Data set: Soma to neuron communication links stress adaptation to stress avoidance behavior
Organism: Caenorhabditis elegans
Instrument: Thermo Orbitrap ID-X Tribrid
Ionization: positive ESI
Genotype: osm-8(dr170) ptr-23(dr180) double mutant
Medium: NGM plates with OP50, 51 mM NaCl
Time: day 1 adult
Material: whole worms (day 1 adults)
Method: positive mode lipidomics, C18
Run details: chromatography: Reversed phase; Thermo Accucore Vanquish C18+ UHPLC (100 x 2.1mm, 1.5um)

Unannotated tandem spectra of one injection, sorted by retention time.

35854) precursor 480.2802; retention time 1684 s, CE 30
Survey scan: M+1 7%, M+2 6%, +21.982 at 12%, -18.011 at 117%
Major (>50%):
64.9868, 262.8752, 97.0644, 59.0605

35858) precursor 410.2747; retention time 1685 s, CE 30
Major (>50%):
85.3527, 238.5296, 388.7803, 103.6269, 183.9410, 60.2474

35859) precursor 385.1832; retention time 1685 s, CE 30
Major (>50%):
97.0646, 123.0420, 174.9362, 255.1189, 109.0646
Moderate (10-50%):
55.0239

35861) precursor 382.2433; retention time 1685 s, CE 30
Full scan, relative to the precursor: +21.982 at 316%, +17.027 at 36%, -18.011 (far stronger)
Major (>50%):
62.0457, 379.6927, 107.9976, 59.0606

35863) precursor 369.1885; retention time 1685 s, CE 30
Major (>50%):
97.0653, 123.0801, 64.7767, 140.6589, 209.0799, 106.6282, 138.5478, 78.8245

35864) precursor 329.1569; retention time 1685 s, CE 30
Major (>50%):
329.1556, 111.0442, 90.7455, 109.5089, 147.1909

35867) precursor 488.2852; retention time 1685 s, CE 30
Major (>50%):
88.1121, 123.0804
Moderate (10-50%):
77.3846, 387.5151, 54.0067

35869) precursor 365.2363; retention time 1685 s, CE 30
Major (>50%):
104.9917, 50.8026, 109.3996, 217.3785, 113.2050, 53.2589, 263.4293, 272.0751

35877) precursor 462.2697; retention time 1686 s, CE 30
Major (>50%):
88.1120, 102.1277, 97.0643, 101.0596
Moderate (10-50%):
279.9775, 293.0196, 184.2132

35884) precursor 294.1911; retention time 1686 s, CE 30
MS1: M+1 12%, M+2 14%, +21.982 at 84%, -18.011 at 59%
Major (>50%):
145.7898, 69.3838, 125.8280, 77.7387, 223.9544, 174.0100, 75.1234

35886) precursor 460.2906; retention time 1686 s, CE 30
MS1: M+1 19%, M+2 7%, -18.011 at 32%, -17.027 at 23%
Major (>50%):
88.1118, 119.0851, 102.1285, 233.1469

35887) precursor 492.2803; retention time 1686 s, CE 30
Major (>50%):
59.0603, 88.1119, 101.0591, 62.3703

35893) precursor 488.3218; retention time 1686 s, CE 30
Major (>50%):
88.1121
Moderate (10-50%):
362.6850, 93.0376, 137.0946, 413.7372, 105.0549

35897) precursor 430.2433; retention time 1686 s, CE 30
Major (>50%):
88.1119
Moderate (10-50%):
69.1478, 57.2126, 59.6929

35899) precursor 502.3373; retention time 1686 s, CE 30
Major (>50%):
88.1119
Moderate (10-50%):
59.0602, 255.0034, 479.7755, 440.4951, 84.9546

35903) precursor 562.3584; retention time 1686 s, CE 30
Major (>50%):
88.1120, 102.0395
Moderate (10-50%):
382.8425, 99.0448, 167.7939

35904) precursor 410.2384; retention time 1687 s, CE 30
Major (>50%):
97.0644, 282.8680, 101.0596, 149.0302, 275.9580

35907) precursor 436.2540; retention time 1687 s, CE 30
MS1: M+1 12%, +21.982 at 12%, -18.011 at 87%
Major (>50%):
99.0441, 157.0850, 344.7826, 64.7744
Moderate (10-50%):
70.4810, 96.4750, 74.2381

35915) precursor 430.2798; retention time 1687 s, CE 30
Major (>50%):
88.1123
Moderate (10-50%):
76.9457, 320.9117, 54.0724, 194.1288

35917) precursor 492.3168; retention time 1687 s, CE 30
Major (>50%):
59.0602, 88.1119, 129.0291, 285.3510, 57.0417, 99.0437, 474.5001

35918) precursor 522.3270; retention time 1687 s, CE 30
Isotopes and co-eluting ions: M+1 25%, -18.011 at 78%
Major (>50%):
97.0648, 88.1122, 99.0441, 89.1525, 83.5222, 77.5383

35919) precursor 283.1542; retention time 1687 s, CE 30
Major (>50%):
104.9918, 65.6148, 283.1514, 82.2390, 63.2815, 217.5839

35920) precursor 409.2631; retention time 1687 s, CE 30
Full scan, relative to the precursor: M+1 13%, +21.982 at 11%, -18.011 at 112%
Major (>50%):
123.0807, 70.5816
Moderate (10-50%):
53.9109

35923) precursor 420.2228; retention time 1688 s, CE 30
Major (>50%):
115.0752, 97.0648, 357.1961, 164.8322, 190.9160

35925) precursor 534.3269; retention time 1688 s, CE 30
Major (>50%):
59.0603, 394.3557, 138.1175, 496.0894, 466.8387

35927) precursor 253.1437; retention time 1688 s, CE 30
Major (>50%):
103.9858, 187.3835, 238.9848, 69.2806, 65.4143, 146.5990, 217.5457

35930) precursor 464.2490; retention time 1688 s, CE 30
Major (>50%):
88.1117, 99.0441, 74.0578, 227.0221, 306.6662, 113.0594, 352.9705

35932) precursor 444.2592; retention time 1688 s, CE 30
Major (>50%):
88.1116
Moderate (10-50%):
127.9049, 102.1277, 326.7335

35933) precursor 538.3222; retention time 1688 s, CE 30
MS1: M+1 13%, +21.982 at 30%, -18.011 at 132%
Major (>50%):
173.1835, 179.7789, 173.2016, 250.7807

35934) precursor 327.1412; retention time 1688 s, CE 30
Major (>50%):
62.4398, 286.8126, 72.0524, 78.3243, 53.1698

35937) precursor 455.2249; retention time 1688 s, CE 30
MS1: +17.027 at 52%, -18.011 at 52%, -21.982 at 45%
Major (>50%):
59.0602, 192.2992, 176.7098, 324.1100

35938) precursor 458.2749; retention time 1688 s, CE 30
Major (>50%):
88.1120
Moderate (10-50%):
58.6852, 65.7340, 56.1429, 223.2321

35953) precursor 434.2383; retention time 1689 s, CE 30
Major (>50%):
88.1120, 74.0962, 250.2920
Moderate (10-50%):
123.0803, 115.0754, 83.0207, 210.9034

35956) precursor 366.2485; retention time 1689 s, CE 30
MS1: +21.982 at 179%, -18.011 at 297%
Major (>50%):
117.9922, 54.0607, 112.8444, 52.9628

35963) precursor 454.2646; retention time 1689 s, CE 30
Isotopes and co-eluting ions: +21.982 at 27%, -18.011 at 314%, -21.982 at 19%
Major (>50%):
224.8043, 71.4539, 167.9998, 51.5726, 273.1496

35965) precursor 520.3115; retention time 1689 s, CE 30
Major (>50%):
88.1121, 175.0299, 169.0871, 278.9290, 186.0214, 177.0175

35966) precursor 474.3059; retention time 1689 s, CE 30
Major (>50%):
88.1125, 59.0604
Moderate (10-50%):
137.0971, 123.0803, 332.0133

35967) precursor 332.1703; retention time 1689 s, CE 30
Major (>50%):
169.0856, 88.1120, 137.9395, 64.0459, 109.9501
Moderate (10-50%):
102.1273, 117.0705

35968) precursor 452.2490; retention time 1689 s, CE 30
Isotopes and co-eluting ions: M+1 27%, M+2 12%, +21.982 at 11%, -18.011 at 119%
Major (>50%):
112.1264, 99.0433, 355.3768, 248.1986, 334.0358

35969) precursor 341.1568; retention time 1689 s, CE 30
Major (>50%):
341.1537, 97.0649, 92.0455, 131.0120

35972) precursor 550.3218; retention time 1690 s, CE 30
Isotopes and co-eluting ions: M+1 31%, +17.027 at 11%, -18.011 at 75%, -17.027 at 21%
Major (>50%):
133.6494, 59.0604, 88.1128, 68.1190, 144.7674, 375.3537

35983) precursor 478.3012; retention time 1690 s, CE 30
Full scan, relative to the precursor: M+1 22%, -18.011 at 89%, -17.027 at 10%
Major (>50%):
97.0649, 59.0604, 99.0444, 453.1959, 401.9260, 421.8558, 118.1407, 169.9939

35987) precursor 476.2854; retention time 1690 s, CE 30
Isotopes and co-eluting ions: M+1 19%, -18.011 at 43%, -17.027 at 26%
Major (>50%):
88.1116, 253.0195, 331.2365, 387.9272, 257.0250, 99.8999

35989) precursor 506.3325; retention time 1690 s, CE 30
Major (>50%):
88.1119
Moderate (10-50%):
428.5518, 244.7780, 73.4579, 299.4660, 65.1945, 215.3398, 118.4545

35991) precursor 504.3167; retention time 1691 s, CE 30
Major (>50%):
88.1121, 123.0813, 484.9008, 467.1024
Moderate (10-50%):
102.8714, 431.1474

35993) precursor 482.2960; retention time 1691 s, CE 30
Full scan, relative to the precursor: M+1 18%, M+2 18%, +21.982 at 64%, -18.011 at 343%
Major (>50%):
57.4200, 183.9624, 221.8783, 83.2052, 309.6451, 110.2263, 293.3993, 112.0259, 70.3015

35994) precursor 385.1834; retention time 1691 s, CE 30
Major (>50%):
88.1119, 165.1282, 176.1751, 321.2233, 197.0780

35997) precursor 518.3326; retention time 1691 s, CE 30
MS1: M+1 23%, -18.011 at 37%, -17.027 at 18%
Major (>50%):
88.1120, 106.1354, 66.9622, 165.1543, 145.0354

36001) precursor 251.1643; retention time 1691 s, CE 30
Major (>50%):
90.5728, 251.1617, 71.7269, 54.0233, 63.5305

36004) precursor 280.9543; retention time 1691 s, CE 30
Major (>50%):
104.9921
Moderate (10-50%):
73.3030, 129.8534

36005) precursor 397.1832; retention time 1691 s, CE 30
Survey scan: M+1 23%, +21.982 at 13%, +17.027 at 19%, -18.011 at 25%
Major (>50%):
92.1736, 166.5456, 140.2399, 272.3060, 81.7977, 63.4492, 69.7232, 98.7157

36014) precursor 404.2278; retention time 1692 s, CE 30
Major (>50%):
88.1121
Moderate (10-50%):
256.3136, 264.0804, 255.0632

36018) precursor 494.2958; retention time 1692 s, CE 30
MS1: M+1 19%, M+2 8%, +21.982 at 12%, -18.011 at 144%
Major (>50%):
437.0858, 52.9958, 134.9504, 74.0969

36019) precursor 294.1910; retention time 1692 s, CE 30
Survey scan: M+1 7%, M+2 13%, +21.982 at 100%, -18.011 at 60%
Major (>50%):
51.4775, 53.5860, 59.6579, 149.7741, 78.1500, 103.3197, 147.0366, 52.1239, 75.3669, 92.2554, 51.8831, 51.6747

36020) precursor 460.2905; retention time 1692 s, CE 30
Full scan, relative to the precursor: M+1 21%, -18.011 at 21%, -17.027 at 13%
Major (>50%):
88.1119, 119.0852, 135.8510, 99.0448

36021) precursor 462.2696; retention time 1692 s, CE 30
Major (>50%):
97.0648, 88.1118, 99.0443, 347.9063

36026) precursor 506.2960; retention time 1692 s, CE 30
Major (>50%):
88.1121, 99.0439, 101.0595, 113.0598
Moderate (10-50%):
59.0605, 136.8885, 371.7682, 409.2506, 97.0646, 144.9759, 101.8581

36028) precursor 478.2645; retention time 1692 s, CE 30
Major (>50%):
97.0645
Moderate (10-50%):
53.7526, 86.4342, 101.1852, 77.6517

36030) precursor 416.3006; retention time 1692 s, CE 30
Major (>50%):
88.1121, 229.7465, 74.0965, 156.0882
Moderate (10-50%):
59.0606

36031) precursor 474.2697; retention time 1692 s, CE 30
Major (>50%):
88.1122
Moderate (10-50%):
59.0606, 215.1214, 51.0204, 106.1239, 187.2029, 271.9074, 127.9244

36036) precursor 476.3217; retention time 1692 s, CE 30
Major (>50%):
88.1118, 59.0604, 95.0858, 97.0647, 400.6836, 58.0445, 133.0430, 82.0186

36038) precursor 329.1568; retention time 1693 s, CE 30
Major (>50%):
329.1536, 56.7498, 117.1513, 80.7910, 96.1688, 217.3448, 97.7480, 119.3827
Moderate (10-50%):
115.6383, 74.7156

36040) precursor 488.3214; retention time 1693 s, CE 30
Major (>50%):
88.1121
Moderate (10-50%):
59.0604, 389.0759, 159.1184, 106.9820

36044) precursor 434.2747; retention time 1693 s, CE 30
Major (>50%):
88.1119, 74.0965
Moderate (10-50%):
59.0603, 123.0805, 97.0648

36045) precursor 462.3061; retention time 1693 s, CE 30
Major (>50%):
88.1120
Moderate (10-50%):
59.0605, 99.0442, 102.1272, 276.9051, 97.0649

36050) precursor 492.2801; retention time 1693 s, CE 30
Major (>50%):
99.0440, 97.0647, 88.1118, 74.0965, 129.1145, 311.8150, 69.0465, 123.0803

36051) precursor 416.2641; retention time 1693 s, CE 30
Major (>50%):
88.1116
Moderate (10-50%):
325.3172, 199.5011, 57.6815, 84.4573, 86.4698

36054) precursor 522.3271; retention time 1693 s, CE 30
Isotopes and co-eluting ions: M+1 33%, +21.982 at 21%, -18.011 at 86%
Major (>50%):
88.1118, 99.0439, 353.4095, 64.0865, 209.8201, 97.0645

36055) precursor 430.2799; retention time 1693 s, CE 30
Major (>50%):
88.1120
Moderate (10-50%):
210.9977, 117.9304, 84.9320

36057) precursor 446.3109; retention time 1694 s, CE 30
Major (>50%):
88.1120
Moderate (10-50%):
59.0601, 67.2799, 75.3847, 251.5936, 249.6366, 174.1855, 61.7543, 72.3313

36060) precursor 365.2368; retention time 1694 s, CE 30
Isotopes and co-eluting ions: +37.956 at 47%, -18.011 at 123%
Major (>50%):
360.8224, 59.0601, 55.0617, 90.0460

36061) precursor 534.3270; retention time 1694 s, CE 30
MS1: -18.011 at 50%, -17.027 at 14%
Major (>50%):
278.2304, 285.2625, 257.9825, 82.0842

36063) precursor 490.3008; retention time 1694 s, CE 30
Major (>50%):
59.0604, 88.1119, 59.7150, 363.7898

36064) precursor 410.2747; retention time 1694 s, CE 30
Major (>50%):
88.1118, 106.8246, 115.4504, 71.8685, 78.3295, 50.9996

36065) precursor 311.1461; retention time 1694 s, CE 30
Major (>50%):
311.1495, 78.6093, 137.1862, 234.6293, 188.8004, 60.1815, 139.3747, 146.9322, 196.4025, 68.6910

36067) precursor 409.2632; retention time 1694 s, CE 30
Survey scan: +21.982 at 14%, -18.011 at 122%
Major (>50%):
122.0105, 97.0647, 165.0446, 81.9986, 56.0112

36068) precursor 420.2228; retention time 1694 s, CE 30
Major (>50%):
115.0751, 128.0741, 102.7410

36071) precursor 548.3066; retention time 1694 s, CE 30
Major (>50%):
134.0064, 99.0444, 173.6742, 123.3444, 68.5504, 72.8392

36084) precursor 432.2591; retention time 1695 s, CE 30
Major (>50%):
88.1120
Moderate (10-50%):
59.0604, 139.0762, 97.0650

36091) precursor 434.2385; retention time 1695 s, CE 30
Major (>50%):
74.0962, 88.1119
Moderate (10-50%):
169.0862, 99.0430, 422.3344, 71.0820, 191.1345

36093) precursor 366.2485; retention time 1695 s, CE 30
Major (>50%):
94.4197, 60.9767, 273.8431, 139.2647, 70.9981, 88.3903, 86.1713

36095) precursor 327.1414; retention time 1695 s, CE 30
Major (>50%):
68.2278, 73.9237, 54.2604, 97.1706, 77.2090, 99.9252

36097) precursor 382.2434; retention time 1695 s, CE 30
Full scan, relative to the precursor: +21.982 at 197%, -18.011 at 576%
Major (>50%):
85.4077, 111.0808, 235.8683, 66.1033, 123.5699

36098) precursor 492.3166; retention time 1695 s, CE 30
Major (>50%):
88.1120, 97.0649, 59.0604, 68.9471, 290.7445
Moderate (10-50%):
84.1093, 487.4116

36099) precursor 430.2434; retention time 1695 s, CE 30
Major (>50%):
88.1118
Moderate (10-50%):
103.8386, 203.9614, 79.7524

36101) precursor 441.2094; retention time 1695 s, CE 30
Major (>50%):
87.4369, 54.0246, 66.4834, 118.2224

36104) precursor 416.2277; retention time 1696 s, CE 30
Major (>50%):
88.1120
Moderate (10-50%):
114.0774, 74.0966, 297.8397, 71.0767, 123.1176, 118.8898, 105.1375

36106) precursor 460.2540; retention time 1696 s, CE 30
Major (>50%):
88.1119, 59.0602
Moderate (10-50%):
358.4064, 119.0857, 432.8674, 55.9816

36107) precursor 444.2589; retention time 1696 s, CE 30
Major (>50%):
88.1119
Moderate (10-50%):
132.5518

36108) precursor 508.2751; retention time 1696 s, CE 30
Major (>50%):
88.1123, 59.0607
Moderate (10-50%):
320.7881, 215.8149

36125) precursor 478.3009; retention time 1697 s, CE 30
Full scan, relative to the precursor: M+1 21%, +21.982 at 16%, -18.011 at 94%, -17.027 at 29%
Major (>50%):
88.1118, 59.0604, 115.0752, 143.0920, 74.0958, 468.9945, 188.1202, 172.0661, 97.0647, 223.0755
